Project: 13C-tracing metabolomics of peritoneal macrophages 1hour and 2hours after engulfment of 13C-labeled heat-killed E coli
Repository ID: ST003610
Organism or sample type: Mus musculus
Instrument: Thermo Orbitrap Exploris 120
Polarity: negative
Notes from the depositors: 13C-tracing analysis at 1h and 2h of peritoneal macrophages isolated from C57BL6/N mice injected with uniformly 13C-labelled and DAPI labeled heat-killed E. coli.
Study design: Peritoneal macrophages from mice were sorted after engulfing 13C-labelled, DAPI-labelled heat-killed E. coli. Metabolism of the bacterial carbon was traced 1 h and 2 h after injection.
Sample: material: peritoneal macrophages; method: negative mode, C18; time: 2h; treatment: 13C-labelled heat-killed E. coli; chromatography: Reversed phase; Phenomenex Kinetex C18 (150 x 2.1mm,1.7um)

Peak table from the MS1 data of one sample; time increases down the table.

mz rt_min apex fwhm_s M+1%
439.183 2.15 1.2e5 3 -
389.248 2.15 9.2e4 2 -
311.223 2.15 2.4e5 5 -
353.163 2.15 2.3e5 1 -
378.250 2.15 2.0e5 2 -
385.171 2.15 1.4e5 8 -
125.900 2.15 9.5e4 2 -
426.876 2.16 5.4e5 2 -
83.050 2.16 5.1e5 2 -
127.040 2.16 3.2e5 1 -
474.880 2.16 2.8e5 1 -
731.569 2.16 2.7e5 2 -
665.449 2.16 2.4e5 1 -
65.275 2.16 2.2e5 1 -
365.209 2.16 2.0e5 2 -
455.277 2.16 1.8e5 9 -
490.892 2.16 1.7e5 2 -
525.310 2.16 1.6e5 6 -
476.877 2.16 1.6e5 1 -
185.028 2.16 1.2e5 4 -
413.231 2.16 1.2e5 2 -
320.902 2.16 9.4e4 1 -
488.895 2.16 4.0e5 1 -
432.868 2.16 3.8e5 1 -
318.905 2.16 3.1e5 2 -
464.851 2.16 2.6e5 2 -
503.163 2.16 2.2e5 9 -
390.294 2.16 2.2e5 9 -
435.278 2.16 1.8e5 9 -
724.529 2.16 1.5e5 5 -
814.561 2.16 1.4e5 2 -
316.908 2.17 2.9e5 2 -
183.139 2.17 2.4e5 4 -
818.548 2.17 1.7e5 5 -
213.186 2.17 1.5e5 2 -
495.300 2.17 1.4e5 4 -
548.425 2.17 1.4e5 3 -
619.484 2.17 9.1e4 2 -
225.150 2.17 4.6e5 3 -
305.186 2.17 2.9e5 4 -
